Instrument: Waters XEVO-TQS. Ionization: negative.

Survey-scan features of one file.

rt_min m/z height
19.17 255.630 5.5e6
19.17 264.657 5.3e6
19.17 169.203 5.3e6
19.17 151.213 4.8e6
19.21 255.246 2.0e7
19.21 325.281 1.4e7
19.21 179.190 1.1e7
19.21 133.607 9.5e6
19.21 310.813 9.2e6
19.21 275.028 6.4e6
19.21 115.232 5.9e6
19.21 268.690 5.1e6
19.21 142.698 4.4e6
19.25 255.054 2.1e7
19.25 255.182 1.9e7
19.25 324.705 9.6e6
19.25 227.014 6.0e6
19.25 281.173 5.9e6
19.25 198.845 5.5e6
19.25 281.301 5.2e6
19.25 280.853 5.0e6
19.25 264.593 4.8e6
19.25 221.316 4.5e6
19.30 199.293 6.2e6
19.30 179.382 5.5e6
19.30 293.529 5.3e6
19.30 197.308 5.3e6
19.30 169.139 5.1e6
19.30 309.085 5.1e6
19.30 221.060 4.5e6
19.34 255.310 1.6e7
19.34 311.518 6.9e6
19.34 269.266 5.4e6
19.34 199.357 5.1e6
19.34 276.756 4.9e6
19.38 254.990 1.8e7
19.38 311.262 1.1e7
19.38 254.670 1.1e7
19.38 293.337 9.0e6
19.38 241.226 7.6e6
19.38 151.149 4.9e6
19.38 242.186 4.7e6
19.43 254.862 1.6e7
19.43 311.070 1.0e7
19.43 185.144 5.9e6
19.43 280.981 5.1e6
19.43 220.932 5.0e6
19.43 276.692 4.9e6
19.43 241.482 4.8e6
19.47 134.055 1.4e7
19.47 324.833 1.3e7
19.47 324.897 1.3e7
19.47 325.345 1.1e7
19.47 293.401 7.0e6
19.47 296.858 6.4e6
19.47 275.284 5.9e6
19.47 156.655 5.6e6
19.47 95.064 4.9e6
19.47 151.085 4.5e6
19.52 133.799 1.1e7
19.52 156.719 6.6e6
19.52 295.065 4.9e6
19.52 118.625 4.5e6
19.56 138.088 4.7e6
19.56 140.713 4.6e6
19.60 184.824 5.5e6
19.60 185.208 5.1e6
19.60 143.338 4.8e6
19.60 309.789 4.6e6
19.65 241.418 6.4e6
19.65 265.361 5.9e6
19.65 212.993 4.4e6
19.69 170.868 7.3e6
19.69 281.237 4.6e6
19.74 157.231 7.9e6
19.74 241.290 7.8e6
19.74 226.950 5.6e6
19.74 284.118 5.1e6
19.78 325.025 1.4e7
19.78 157.167 1.1e7
19.78 156.975 9.2e6
19.78 269.074 5.1e6
19.78 310.237 4.9e6
19.82 157.295 7.7e6
19.82 221.060 5.1e6
19.82 297.434 4.9e6
19.82 336.932 4.5e6
19.82 213.249 4.4e6
19.87 310.685 8.9e6
19.87 178.614 8.1e6
19.87 143.146 6.5e6
19.87 227.270 5.6e6
19.87 339.557 4.9e6
19.91 325.409 1.1e7
19.91 311.390 8.9e6
19.91 137.960 5.0e6
19.96 171.316 7.0e6
19.96 184.760 4.5e6
20.00 311.198 1.1e7
20.00 268.690 4.9e6
20.04 178.806 9.7e6
20.04 266.513 5.9e6
20.04 226.886 5.6e6
20.04 171.380 5.4e6
20.09 171.060 7.9e6
20.09 170.996 7.5e6
20.09 274.900 6.0e6
20.09 296.730 5.6e6
20.09 309.725 5.2e6
20.09 276.884 5.1e6
20.09 220.996 4.6e6
20.13 199.037 6.4e6
20.13 227.142 6.1e6
20.13 184.888 5.6e6
20.13 309.853 5.4e6
20.13 289.048 4.7e6
20.18 311.454 1.1e7
20.18 114.528 5.1e6
20.18 118.753 4.6e6
20.22 185.080 5.1e6
20.22 138.024 4.8e6
20.26 325.601 5.4e6
20.31 311.005 1.1e7
20.31 178.742 9.4e6
20.31 325.473 8.6e6
20.31 143.018 6.5e6
20.31 142.954 5.8e6
20.31 310.493 5.0e6
20.35 137.896 5.1e6
20.35 274.644 5.0e6
20.39 151.213 4.6e6
20.44 184.824 4.4e6
20.48 324.641 1.0e7
20.48 140.841 5.3e6
20.48 158.768 4.9e6
20.48 227.462 4.6e6
20.57 117.217 5.1e6
20.57 159.088 4.7e6
20.61 138.152 4.5e6
20.66 309.789 4.9e6
20.70 310.301 5.6e6
20.75 309.661 4.4e6
20.79 276.820 5.0e6
20.83 325.153 1.4e7
20.88 185.144 4.5e6
20.97 242.058 4.6e6
21.05 325.601 5.1e6
21.10 268.946 6.6e6
21.10 311.582 5.0e6
21.19 158.960 4.5e6
21.23 199.229 4.6e6
21.27 158.703 4.4e6
21.32 310.109 5.3e6
21.32 221.060 4.8e6
21.36 116.512 4.8e6
21.36 119.137 4.4e6
21.40 276.756 4.6e6
21.45 138.088 4.9e6
21.45 217.475 4.5e6
21.49 221.188 4.9e6
21.49 150.765 4.4e6
21.58 268.818 4.9e6
21.67 137.960 4.5e6
21.71 197.180 4.9e6
21.80 277.140 5.4e6
21.80 197.244 4.7e6
21.80 242.186 4.6e6
21.80 213.121 4.4e6
21.84 169.203 5.1e6
21.84 159.088 4.4e6
21.89 274.580 4.4e6
21.98 296.922 4.8e6
22.02 159.024 4.4e6
22.15 158.832 4.6e6
22.37 282.646 5.0e6
22.41 299.226 4.4e6
22.46 119.009 4.7e6
22.50 134.055 4.4e6
22.55 168.627 4.6e6
22.72 227.142 5.1e6
22.72 137.832 4.8e6
22.72 221.188 4.5e6
22.77 310.173 4.9e6
22.81 238.985 5.2e6
22.94 117.217 4.4e6
23.12 351.016 4.6e6
23.12 196.860 4.4e6
23.25 242.122 4.4e6
23.34 185.721 5.3e6
23.34 231.623 4.5e6
23.38 298.778 4.6e6
23.43 140.905 5.1e6
23.43 235.976 4.4e6
23.51 169.267 4.5e6
23.64 269.074 4.9e6
23.78 159.088 4.9e6
23.82 179.382 4.9e6
23.86 158.960 4.4e6
24.35 374.893 4.6e6
24.39 231.559 5.0e6
